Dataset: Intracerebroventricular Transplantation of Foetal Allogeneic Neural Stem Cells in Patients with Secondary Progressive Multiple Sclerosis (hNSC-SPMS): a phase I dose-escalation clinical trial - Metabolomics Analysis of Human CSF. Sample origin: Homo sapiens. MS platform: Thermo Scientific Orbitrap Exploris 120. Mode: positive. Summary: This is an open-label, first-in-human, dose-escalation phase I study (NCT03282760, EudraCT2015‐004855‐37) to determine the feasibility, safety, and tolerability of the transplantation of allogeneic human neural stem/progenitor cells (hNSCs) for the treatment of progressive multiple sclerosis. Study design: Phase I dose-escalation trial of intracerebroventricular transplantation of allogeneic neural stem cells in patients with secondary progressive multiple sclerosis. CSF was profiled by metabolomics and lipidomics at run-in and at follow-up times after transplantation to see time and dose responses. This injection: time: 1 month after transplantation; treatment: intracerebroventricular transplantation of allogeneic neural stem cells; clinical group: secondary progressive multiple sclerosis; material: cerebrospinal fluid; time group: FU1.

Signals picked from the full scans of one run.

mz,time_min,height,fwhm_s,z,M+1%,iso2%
316.9388,0.78,1.1e5,4,-,-,-
258.9801,0.79,2.5e5,4,1,7,-
131.9299,0.79,7.6e4,9,-,-,-
203.9747,0.79,5.5e4,8,-,-,-
172.9563,0.80,4.3e5,9,1,5,34
149.9404,0.80,6.5e4,10,-,-,-
175.9545,0.80,6.6e4,9,-,-,-
110.5218,0.80,5.3e4,1,-,-,-
94.0452,0.81,2.0e5,5,-,-,-
105.5201,0.81,8.2e4,4,-,-,-
99.0138,0.82,1.2e5,2,-,-,-
90.0084,0.82,7.2e4,2,-,-,-
168.9825,0.82,5.6e4,9,-,-,-
127.9794,0.82,7.2e4,5,-,-,-
167.0128,0.82,4.6e4,11,-,-,-
158.9977,0.83,6.6e4,5,-,-,-
177.0083,0.83,5.6e4,5,-,-,-
134.0393,0.83,5.4e4,5,-,-,-
73.5318,0.83,1.2e5,6,-,-,-
143.0396,0.83,6.1e4,6,-,-,-
182.0291,0.84,5.8e4,6,-,-,-
99.0139,0.84,1.6e5,4,-,-,-
668.1774,0.84,6.3e4,65,-,-,-
186.0086,0.84,6.1e4,6,-,-,-
173.9774,0.85,4.9e4,5,-,-,-
214.0035,0.86,1.1e5,6,-,-,-
149.9560,0.86,8.4e4,4,-,-,-
190.9875,0.87,2.4e5,5,-,-,-
126.9717,0.87,1.7e5,5,-,-,-
303.8838,0.87,6.0e4,3,-,-,-
170.9816,0.88,1.2e5,5,-,-,-
142.9665,0.88,1.2e5,5,-,-,-
162.9926,0.88,6.1e4,6,-,-,-
275.8889,0.88,4.5e4,4,-,-,-
204.1230,0.89,2.5e5,1,-,-,-
355.0699,0.89,1.2e5,68,-,-,-
173.0420,0.89,3.1e5,1,-,-,-
159.9691,0.89,1.9e5,56,-,-,-
185.9833,0.89,1.3e5,49,-,-,-
186.9809,0.89,1.0e5,58,-,-,-
115.0504,0.89,6.4e4,7,-,-,-
211.0689,0.89,5.9e4,1,-,-,-
162.9674,0.89,5.1e4,14,-,-,-
161.9696,0.89,5.0e4,53,-,-,-
141.9586,0.89,4.8e5,56,-,-,-
184.9855,0.89,2.5e5,59,-,-,-
230.9825,0.89,1.9e5,4,-,-,-
135.0029,0.89,7.0e4,5,-,-,-
140.9872,0.90,2.2e5,4,-,-,-
245.0268,0.90,6.3e4,1,-,-,-
166.0533,0.90,7.8e5,1,-,-,-
407.0432,0.90,7.5e5,1,-,-,-
147.0288,0.90,7.0e5,1,-,-,-
175.0237,0.90,6.8e5,1,1,7,-
230.9901,0.90,6.4e5,1,-,-,-
193.0343,0.90,5.2e5,1,-,-,-
212.0078,0.90,5.0e5,1,-,-,-
148.0427,0.90,4.8e5,1,-,-,-
159.0277,0.90,4.2e5,1,-,-,-
262.1285,0.90,4.1e5,1,-,-,-
233.9821,0.90,4.0e5,2,1,7,-
247.1289,0.90,3.7e5,1,-,-,-
157.0132,0.90,3.5e5,1,-,-,-
429.0252,0.90,2.6e5,1,-,-,-
393.9830,0.90,2.5e5,1,-,-,-
290.9784,0.90,2.3e5,1,-,-,-
291.9760,0.90,2.2e5,1,-,-,-
204.0190,0.90,2.0e5,1,-,-,-
229.1547,0.90,2.0e5,1,-,-,-
133.0319,0.90,1.7e5,1,-,-,-
166.0723,0.90,1.1e5,1,-,-,-
154.5180,0.90,1.1e5,1,-,-,-
476.3220,0.90,9.0e4,7,-,-,-
285.9848,0.90,8.6e4,1,-,-,-
262.9977,0.90,8.4e4,1,-,-,-
157.0208,0.90,8.1e4,1,-,-,-
125.0711,0.90,7.7e4,2,-,-,-
251.9927,0.90,7.6e4,2,-,-,-
459.9547,0.90,7.5e4,1,-,-,-
137.5241,0.90,7.4e4,1,-,-,-
261.0092,0.90,7.3e4,1,-,-,-
460.9629,0.90,7.0e4,1,-,-,-
284.1340,0.90,6.9e4,1,-,-,-
205.9871,0.90,6.6e4,2,-,-,-
495.9317,0.90,6.0e4,1,-,-,-
305.9674,0.90,5.8e4,1,-,-,-
281.9225,0.90,5.3e4,3,-,-,-
202.9876,0.90,4.5e4,2,-,-,-
313.2738,0.91,7.5e5,68,-,-,-
440.9810,0.91,5.3e5,1,-,-,-
236.9982,0.91,4.4e5,2,-,-,-
297.0825,0.91,3.7e5,68,-,-,-
359.3157,0.91,3.2e5,68,1,25,-
409.0195,0.91,2.9e5,1,-,-,-
219.9664,0.91,2.7e5,2,-,-,-
145.5128,0.91,2.4e5,1,-,-,-
139.0027,0.91,2.3e5,1,-,-,-
152.0473,0.91,2.0e5,8,-,-,-
113.0347,0.91,2.0e5,2,-,-,-
129.0523,0.91,1.8e5,1,-,-,-
241.1547,0.91,1.7e5,1,-,-,-
389.1119,0.91,1.5e5,66,-,-,-
307.0241,0.91,1.5e5,1,-,-,-
205.0287,0.91,1.5e5,1,-,-,-
291.9876,0.91,1.4e5,1,-,-,-
435.9775,0.91,1.4e5,1,-,-,-
245.0768,0.91,1.4e5,1,-,-,-
240.9872,0.91,1.2e5,1,-,-,-
341.3050,0.91,1.1e5,62,-,-,-
328.9834,0.91,1.1e5,1,-,-,-
201.9558,0.91,1.1e5,2,-,-,-
295.9743,0.91,9.3e4,1,-,-,-
281.2475,0.91,9.3e4,59,-,-,-
303.2530,0.91,9.1e4,60,-,-,-
224.1281,0.91,8.9e4,6,-,-,-
275.1238,0.91,8.7e4,1,-,-,-
225.0604,0.91,8.5e4,67,-,-,-
374.0977,0.91,7.6e4,22,-,-,-
275.0087,0.91,7.5e4,2,-,-,-
369.3516,0.91,6.8e4,67,-,-,-
256.0301,0.91,6.6e4,1,-,-,-
333.9822,0.91,6.4e4,1,-,-,-
338.9858,0.91,6.4e4,1,-,-,-
286.9832,0.91,6.2e4,1,-,-,-
107.0399,0.91,4.8e4,2,-,-,-
223.0636,0.91,7.7e5,68,-,-,-
250.0380,0.91,4.6e5,1,1,7,-
121.0649,0.91,4.0e5,55,-,-,-
74.0601,0.91,3.9e5,2,-,-,-
117.0548,0.91,1.0e5,54,-,-,-
521.1356,0.91,1.0e5,29,-,-,-
291.9512,0.91,9.3e4,2,-,-,-
99.0443,0.91,8.0e4,54,-,-,-
96.0446,0.91,7.8e4,2,-,-,-
90.0551,0.91,7.7e4,14,-,-,-
174.0341,0.91,7.3e4,2,-,-,-
202.0291,0.91,6.1e4,2,-,-,-
76.0393,0.91,6.0e4,2,-,-,-
133.0496,0.91,5.3e4,21,-,-,-
118.0501,0.91,5.2e4,9,-,-,-
451.0074,0.91,5.2e4,2,-,-,-
85.0285,0.91,4.5e4,4,-,-,-
119.0857,0.92,4.5e5,60,-,-,-
261.0581,0.92,3.2e5,4,1,10,-
136.0758,0.92,2.6e5,2,-,-,-
255.2319,0.92,2.0e5,67,-,-,-
283.2632,0.92,2.0e5,68,-,-,-
465.1271,0.92,1.9e5,60,-,-,-
147.0441,0.92,1.2e5,1,-,-,-
184.0580,0.92,9.3e4,1,-,-,-
269.1384,0.92,8.4e4,68,-,-,-
123.0442,0.92,8.1e4,1,-,-,-
314.2771,0.92,1.6e5,68,-,-,-
162.0761,0.92,1.5e5,2,-,-,-
114.0551,0.92,1.4e5,4,-,-,-
132.0656,0.92,9.5e4,3,-,-,-
136.0619,0.92,7.8e4,60,-,-,-
146.0529,0.92,6.5e4,56,-,-,-
171.1128,0.92,5.9e4,1,-,-,-
86.0602,0.92,5.5e4,2,-,-,-
154.0475,0.93,9.2e4,2,-,-,-
203.0526,0.93,8.4e4,3,-,-,-
353.2662,0.93,7.7e4,15,-,-,-
595.1375,0.93,6.6e4,65,-,-,-
205.0641,0.93,6.3e5,1,1,7,-
181.0529,0.93,3.4e5,2,1,8,-
191.0550,0.94,5.8e4,5,-,-,-
282.2791,0.94,5.7e4,67,-,-,-
466.1273,0.94,5.7e4,59,-,-,-
221.0590,0.94,5.6e4,2,-,-,-
143.9590,0.94,4.7e4,56,-,-,-
229.0318,0.94,5.3e4,4,-,-,-
305.0980,0.94,7.9e4,5,-,-,-
91.0060,0.95,1.7e5,38,-,-,-
448.2907,0.95,1.5e5,28,-,-,-
90.0085,0.95,7.9e4,8,-,-,-
373.0981,0.95,3.1e5,68,-,-,-
292.3757,0.95,2.6e5,2,-,-,-
126.9717,0.95,2.4e5,5,-,-,-
255.3755,0.95,1.8e5,2,-,-,-
266.8835,0.95,1.7e5,2,-,-,-
137.9876,0.95,1.7e5,14,-,-,-
214.0035,0.95,1.4e5,6,-,-,-
173.9774,0.95,7.2e4,5,-,-,-
291.3781,0.95,6.6e4,2,-,-,-
264.3808,0.95,5.7e4,2,-,-,-
252.8861,0.95,5.7e4,2,-,-,-
261.8914,0.95,5.3e4,3,-,-,-
190.9875,0.96,3.2e5,5,-,-,-
170.9816,0.96,1.9e5,5,-,-,-
142.9665,0.96,1.8e5,5,-,-,-
128.9509,0.96,1.4e5,13,-,-,-
186.9926,0.96,1.3e5,5,-,-,-
362.2256,0.96,6.2e4,67,-,-,-
319.3811,0.96,5.0e4,3,-,-,-
100.0113,0.96,6.5e5,61,-,-,-
259.4019,0.96,8.6e4,2,-,-,-
169.9773,0.96,8.2e4,14,-,-,-
140.9958,0.96,5.1e4,14,-,-,-
466.8175,0.96,4.6e4,42,-,-,-
